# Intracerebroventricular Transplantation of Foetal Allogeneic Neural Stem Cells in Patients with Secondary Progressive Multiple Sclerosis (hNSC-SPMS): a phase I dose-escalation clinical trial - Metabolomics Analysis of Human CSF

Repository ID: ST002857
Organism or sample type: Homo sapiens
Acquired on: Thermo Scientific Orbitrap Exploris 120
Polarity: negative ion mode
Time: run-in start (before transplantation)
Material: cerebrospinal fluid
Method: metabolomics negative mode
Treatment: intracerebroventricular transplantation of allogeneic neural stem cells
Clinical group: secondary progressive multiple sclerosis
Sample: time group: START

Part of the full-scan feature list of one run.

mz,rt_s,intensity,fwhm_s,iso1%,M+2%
696.664,38,1.6e5,1,-,-
125.946,38,1.6e5,3,-,-
329.483,38,1.6e5,2,-,-
423.074,38,1.5e5,4,-,-
498.990,38,1.5e5,2,-,-
307.115,38,1.2e5,2,-,-
275.125,38,1.1e5,3,-,-
719.149,38,1.0e5,3,-,-
330.481,38,8.4e4,2,-,-
147.030,38,1.1e6,1,-,-
75.009,38,7.5e5,3,-,-
195.976,38,3.4e5,2,-,-
124.991,38,3.3e5,3,-,-
645.130,38,3.2e5,4,-,-
193.035,38,3.2e5,3,-,-
840.002,38,2.7e5,2,-,-
785.002,38,2.5e5,2,-,-
296.038,38,2.5e5,2,-,-
694.667,38,1.8e5,2,-,-
132.030,38,1.7e5,3,-,-
99.009,38,1.3e5,3,-,-
353.060,38,1.1e5,2,-,-
497.659,38,1.1e5,2,-,-
344.075,38,9.9e4,2,-,-
500.322,38,8.7e4,2,-,-
173.046,38,8.2e4,2,-,-
586.663,38,7.9e4,2,-,-
261.985,38,7.5e4,2,-,-
105.019,39,1.0e6,3,-,-
140.976,39,4.2e5,3,-,-
70.946,39,3.7e5,3,-,-
836.009,39,3.7e5,1,47,-
72.943,39,2.9e5,2,-,-
170.830,39,2.9e5,2,-,-
197.973,39,1.5e5,2,-,-
103.004,39,1.3e5,2,-,-
123.949,39,1.2e5,2,-,-
425.071,39,9.0e4,3,-,-
248.966,39,5.5e5,1,-,-
250.963,39,2.9e5,1,-,-
204.976,39,2.2e5,1,-,-
172.830,39,1.8e5,4,-,-
154.934,39,8.2e5,1,-,-
204.825,39,6.7e5,2,-,-
202.828,39,5.8e5,1,-,-
168.914,39,2.1e5,1,-,-
500.090,39,1.6e5,3,-,-
274.792,40,1.4e6,1,-,-
286.772,40,1.2e6,1,-,-
282.778,40,8.3e5,1,-,-
260.979,40,6.8e5,1,-,-
192.988,40,5.4e5,1,-,-
124.991,40,4.8e5,2,-,-
120.032,40,3.1e5,122,-,-
80.917,40,7.9e5,2,-,-
205.018,40,7.4e5,1,-,-
78.919,40,7.2e5,5,-,-
217.048,41,1.3e6,1,-,-
160.999,41,1.1e6,1,-,-
213.017,41,9.8e5,1,-,-
350.963,41,9.4e5,1,-,-
321.018,41,6.5e5,1,-,-
74.962,41,2.9e5,1,-,-
219.045,41,2.8e5,1,-,-
309.068,41,1.3e6,1,-,-
349.049,41,1.2e6,1,-,-
325.125,41,1.2e6,1,-,-
431.052,41,1.2e6,1,-,-
701.023,41,1.1e6,1,-,-
267.046,41,1.0e6,1,-,-
797.041,41,8.3e5,1,-,-
440.998,41,7.9e5,1,-,-
320.971,41,7.5e5,1,-,-
118.051,41,7.4e5,1,-,-
632.952,41,7.3e5,1,-,-
402.974,41,6.5e5,1,-,-
714.955,41,6.1e5,1,-,-
200.054,41,5.9e5,1,-,-
523.001,41,5.8e5,1,-,-
484.977,41,5.6e5,1,-,-
276.992,41,4.7e5,2,-,-
187.038,41,4.6e5,1,-,-
298.114,41,3.3e5,1,-,-
295.052,41,3.3e5,1,-,-
485.024,41,3.2e5,2,-,-
170.043,41,3.0e5,1,-,-
186.038,41,3.0e5,1,-,-
159.030,41,2.9e5,1,-,-
796.957,41,2.2e5,1,-,-
470.987,41,2.1e5,1,-,-
619.020,41,1.4e6,1,-,-
391.071,41,1.1e6,1,-,-
177.040,41,9.7e5,2,-,-
473.074,41,9.3e5,1,-,-
403.083,41,9.3e5,1,-,-
85.029,41,7.5e5,1,-,-
555.077,41,7.1e5,1,-,-
821.003,41,7.0e5,1,-,-
213.049,41,6.3e5,1,-,-
567.006,41,6.0e5,1,-,-
343.062,41,5.8e5,1,-,-
294.068,41,5.4e5,1,-,-
235.020,41,4.6e5,1,-,-
211.082,41,4.6e5,1,-,-
125.024,41,3.8e5,2,-,-
98.025,41,3.5e5,1,-,-
507.068,41,2.6e5,1,-,-
377.056,41,2.6e5,1,-,-
731.033,41,2.6e5,1,-,-
183.027,41,2.5e5,2,-,-
104.035,41,2.1e5,1,-,-
754.973,41,1.9e5,8,-,-
133.051,41,1.6e5,1,-,-
88.040,41,1.3e6,1,-,-
130.062,41,1.1e6,1,-,-
121.051,41,7.1e5,1,-,-
376.071,41,5.7e5,1,-,-
724.984,41,5.1e5,3,-,-
413.053,41,4.0e5,2,-,-
249.047,41,3.7e5,2,-,-
95.014,41,3.6e5,2,-,-
83.025,41,3.4e5,1,-,-
331.050,41,3.2e5,1,-,-
495.056,41,2.9e5,1,-,-
577.010,41,2.8e5,6,-,-
102.056,41,2.1e5,1,-,-
154.062,42,9.4e5,2,-,-
642.981,42,6.7e5,8,-,-
297.119,42,6.5e5,1,-,-
236.065,42,2.3e5,3,-,-
112.986,42,1.4e6,3,-,-
199.059,42,1.1e6,1,-,-
201.035,42,8.0e5,1,-,-
194.990,42,3.7e5,2,-,-
628.966,42,1.8e5,2,-,-
348.065,42,1.5e5,1,-,-
151.026,42,1.2e6,1,-,-
337.015,42,1.2e6,1,-,-
197.043,42,9.2e5,1,-,-
165.077,42,8.2e5,1,-,-
280.078,42,7.7e5,1,-,-
219.015,42,7.6e5,1,-,-
83.014,42,7.0e5,1,-,-
353.073,42,6.7e5,1,-,-
241.012,42,6.7e5,1,-,-
245.078,42,5.2e5,2,-,-
376.096,42,4.9e5,1,-,-
245.064,42,4.7e5,1,-,-
73.030,42,4.4e5,4,-,-
184.059,42,4.4e5,1,-,-
197.068,42,4.1e5,1,-,-
157.087,42,3.9e5,1,-,-
170.080,42,3.1e5,1,-,-
754.995,43,1.8e5,2,-,-
643.983,43,1.8e5,3,-,-
560.978,43,1.2e6,8,-,-
591.025,43,1.2e6,8,21,-
164.072,43,9.2e5,2,-,-
600.971,43,6.4e5,8,-,-
429.023,43,2.8e5,6,-,-
525.016,43,2.5e5,4,-,-
316.984,43,2.5e5,4,-,-
546.963,43,2.1e5,6,-,-
740.979,43,1.9e5,4,-,-
256.236,43,1.6e5,2,-,-
778.992,43,8.5e5,7,-,-
495.006,43,8.2e5,8,-,-
153.017,43,4.9e5,2,-,-
926.967,43,4.7e5,7,-,-
567.027,43,4.4e5,2,-,-
585.965,43,3.9e5,2,-,-
820.916,43,3.4e5,6,-,-
649.030,43,3.1e5,2,-,-
587.980,43,2.5e5,6,-,-
594.948,43,2.2e5,2,-,-
572.959,43,1.9e5,2,-,-
494.949,43,1.6e5,2,-,-
667.969,43,1.5e5,1,-,-
567.986,43,1.5e5,2,-,-
565.969,43,1.2e6,6,-,-
75.009,43,1.1e6,6,-,-
538.965,43,5.1e5,4,-,-
167.044,43,3.1e5,4,-,-
590.989,43,2.2e5,4,-,-
812.898,43,1.9e5,3,-,-
400.982,43,1.8e5,3,-,-
542.928,43,1.6e5,1,-,-
462.116,43,1.5e5,2,-,-
478.975,44,1.2e6,8,-,-
620.968,44,4.4e5,6,-,-
644.929,44,3.9e5,6,-,-
681.460,44,3.8e5,6,-,-
483.966,44,3.6e5,6,-,-
369.980,44,3.3e5,5,-,-
860.995,44,3.1e5,8,-,-
370.992,44,3.0e5,4,-,-
734.947,44,2.9e5,5,-,-
241.056,44,2.6e5,18,-,-
870.940,44,2.2e5,4,-,-
854.909,44,2.2e5,6,-,-
544.963,44,2.1e5,4,-,-
630.981,44,2.0e5,2,-,-
627.935,44,1.8e5,1,-,-
822.982,44,1.7e5,2,-,-
794.965,44,1.6e5,2,-,-
762.961,44,1.4e6,7,19,23
720.950,44,1.3e6,6,-,-
248.997,44,1.2e6,6,-,-
545.973,44,9.6e5,6,34,-
442.993,44,9.3e5,7,-,-
360.990,44,8.9e5,7,-,-
314.969,44,8.7e5,8,-,-
182.989,44,8.5e5,10,-,-
518.967,44,7.9e5,7,-,-
569.934,44,7.0e5,6,-,-
611.943,44,6.8e5,5,-,-
884.956,44,6.8e5,6,-,-
436.964,44,6.1e5,8,-,-
753.936,44,6.0e5,3,-,-
354.961,44,5.9e5,5,-,-
826.915,44,5.9e5,6,-,-
632.949,44,5.5e5,6,-,-
467.011,44,5.5e5,4,-,-
591.947,44,5.3e5,6,-,-
630.960,44,4.9e5,7,-,-
661.969,44,4.5e5,2,-,-
640.964,44,4.4e5,7,-,-
573.956,44,4.1e5,6,-,-
221.002,44,3.7e5,4,-,-
682.974,44,3.7e5,7,-,-
578.451,44,3.4e5,5,-,-
124.002,44,3.1e5,8,-,-
288.989,44,3.1e5,2,-,-
490.972,44,3.0e5,4,-,-
572.975,44,2.8e5,4,-,-
697.911,44,2.7e5,6,-,-
502.936,44,2.6e5,8,-,-
326.966,44,2.5e5,4,-,-
818.927,44,2.4e5,6,-,-
408.969,44,2.4e5,5,-,-
788.937,44,2.4e5,6,-,-
549.014,44,2.3e5,3,-,-
755.953,44,2.3e5,6,-,-
689.475,44,2.3e5,5,-,-
672.991,44,2.2e5,4,-,-
648.950,44,2.1e5,2,-,-
869.930,44,2.1e5,6,-,-
860.937,44,2.1e5,6,-,-
398.988,44,2.0e5,5,-,-
842.888,44,1.9e5,7,-,-
845.968,44,1.8e5,6,-,-
690.904,44,1.8e5,6,-,-
443.014,44,1.7e5,2,-,-
596.937,44,1.6e5,4,-,-
859.900,44,1.5e5,1,-,-
166.994,44,1.3e6,7,-,-
556.944,44,9.2e5,7,-,-
610.935,44,6.9e5,6,42,-
164.978,44,4.8e5,6,-,-
705.925,44,4.1e5,6,72,-
566.471,44,3.9e5,6,-,-
966.959,44,3.4e5,3,-,-
738.914,44,3.4e5,4,-,-
638.919,44,3.4e5,6,-,-
603.928,44,3.3e5,6,-,-
726.933,44,3.3e5,6,-,-
517.957,44,2.9e5,7,-,-
717.908,44,2.9e5,2,-,-
626.967,44,2.8e5,2,-,-
850.876,44,2.7e5,6,-,-
529.940,44,2.3e5,2,-,-
244.963,44,2.0e5,4,-,-
127.038,44,1.9e5,7,-,-
758.908,44,1.6e5,3,-,-
570.435,44,1.6e5,4,-,-
908.918,44,4.8e5,6,-,-
693.440,44,3.6e5,6,-,-
553.988,44,3.4e5,6,-,-
495.946,44,3.2e5,5,-,-
656.911,44,2.9e5,5,-,-
712.906,44,2.9e5,6,-,-
599.934,44,1.6e5,6,-,-
577.950,45,1.3e6,5,-,-
84.991,45,1.2e6,7,-,-
91.022,45,1.1e6,6,-,-
428.022,45,9.8e5,7,-,-
671.933,45,7.8e5,6,-,-
733.940,45,6.0e5,6,-,-
662.909,45,5.6e5,6,-,-
666.943,45,5.4e5,6,-,-
466.954,45,5.4e5,8,-,-
247.985,45,5.0e5,5,-,-
510.025,45,5.0e5,8,-,-
278.986,45,4.2e5,7,-,-
607.472,45,3.8e5,6,-,-
570.942,45,3.8e5,6,-,-
618.923,45,3.6e5,2,-,-
548.929,45,3.2e5,7,-,-
767.933,45,2.8e5,6,-,-
524.938,45,2.8e5,2,-,-
884.899,45,2.8e5,6,-,-
475.950,45,2.6e5,6,-,-
696.959,45,2.5e5,3,-,-
507.927,45,2.4e5,6,-,-
658.976,45,2.2e5,5,-,-
428.977,45,2.1e5,8,-,-
701.456,45,2.1e5,6,-,-
561.980,45,1.9e5,6,-,-
924.892,45,1.8e5,6,-,-
220.945,45,1.8e5,4,-,-
664.419,45,1.7e5,5,-,-
397.975,45,1.6e5,2,-,-
589.901,45,1.4e5,3,-,-
618.951,45,1.2e6,6,-,-
659.953,45,9.5e5,6,-,-
647.972,45,8.0e5,6,-,-
524.967,45,6.6e5,6,-,-
668.977,45,6.6e5,7,-,-
548.957,45,5.9e5,7,-,-
606.942,45,5.3e5,6,-,-
681.963,45,4.9e5,6,-,-
329.988,45,4.6e5,8,-,-
524.996,45,4.6e5,7,-,-
640.458,45,4.0e5,6,-,-
614.929,45,3.8e5,7,-,-
679.920,45,3.7e5,6,-,-
654.921,45,3.5e5,5,-,-
582.922,45,2.9e5,2,-,-
553.959,45,2.4e5,6,-,-
736.924,45,2.4e5,6,-,-
497.963,45,1.9e5,6,-,-
760.886,45,1.9e5,2,-,-
412.992,45,1.8e5,7,-,-
591.971,45,1.6e5,4,-,-
534.987,45,1.6e5,3,-,-
536.919,45,1.5e5,6,-,-
802.953,45,9.1e5,6,-,-
622.916,45,9.1e5,7,-,-
630.932,45,6.4e5,6,-,-
683.914,45,4.5e5,6,-,-
728.880,45,4.3e5,6,-,-
724.915,45,4.3e5,6,-,-
746.928,45,3.4e5,6,-,-
635.963,45,3.3e5,6,-,-
720.922,45,3.0e5,3,-,-
601.911,45,2.9e5,6,-,-
778.935,45,2.9e5,6,-,-
729.975,45,2.8e5,4,-,-
720.894,45,2.7e5,6,-,-
701.932,45,2.5e5,5,-,-
732.902,45,2.4e5,5,-,-
672.435,45,2.4e5,5,-,-
512.987,45,2.4e5,6,-,-
562.926,45,2.4e5,4,-,-
823.932,45,2.2e5,4,-,-
921.908,45,2.2e5,4,-,-
834.845,45,2.0e5,2,-,-
509.944,45,2.0e5,6,-,-
676.906,45,2.0e5,2,-,-
672.912,45,1.8e5,2,-,-
525.469,45,1.8e5,6,-,-
974.889,45,1.8e5,5,-,-
138.999,45,1.5e5,3,-,-
426.961,45,7.6e5,8,-,-
757.901,45,3.3e5,6,-,-
565.940,45,3.0e5,6,-,-
768.872,45,2.3e5,6,-,-
740.003,45,1.9e5,8,-,-
196.983,45,1.7e5,2,-,-
647.944,46,4.4e5,6,-,-
626.937,46,4.1e5,6,-,-
806.919,46,2.6e5,5,-,-
705.421,46,2.4e5,5,-,-
675.898,46,2.3e5,6,-,-
808.936,46,1.9e5,5,-,-
93.001,46,1.6e5,2,-,-
806.891,46,1.5e5,6,-,-
183.014,46,1.5e5,3,-,-
536.948,46,6.6e5,6,-,-
142.996,46,5.2e5,8,-,-
619.453,46,3.6e5,6,50,-
716.900,46,3.5e5,6,-,-
580.906,46,3.3e5,8,-,-
753.908,46,2.9e5,6,-,-
802.896,46,2.9e5,6,-,-
544.935,46,2.1e5,2,-,-
529.940,46,1.8e5,3,-,-
648.446,46,1.6e5,2,-,-
463.969,46,1.3e5,2,-,-
557.953,46,1.0e6,6,45,-
651.937,46,9.6e5,6,44,-
692.938,46,8.0e5,6,-,-
712.935,46,6.4e5,6,-,-
744.912,46,6.3e5,6,-,-
810.883,46,5.5e5,6,38,-
579.966,46,5.1e5,6,-,-
827.922,46,4.4e5,6,-,-
614.958,46,4.2e5,6,-,-
794.938,46,3.6e5,6,-,-
660.454,46,3.5e5,6,62,-
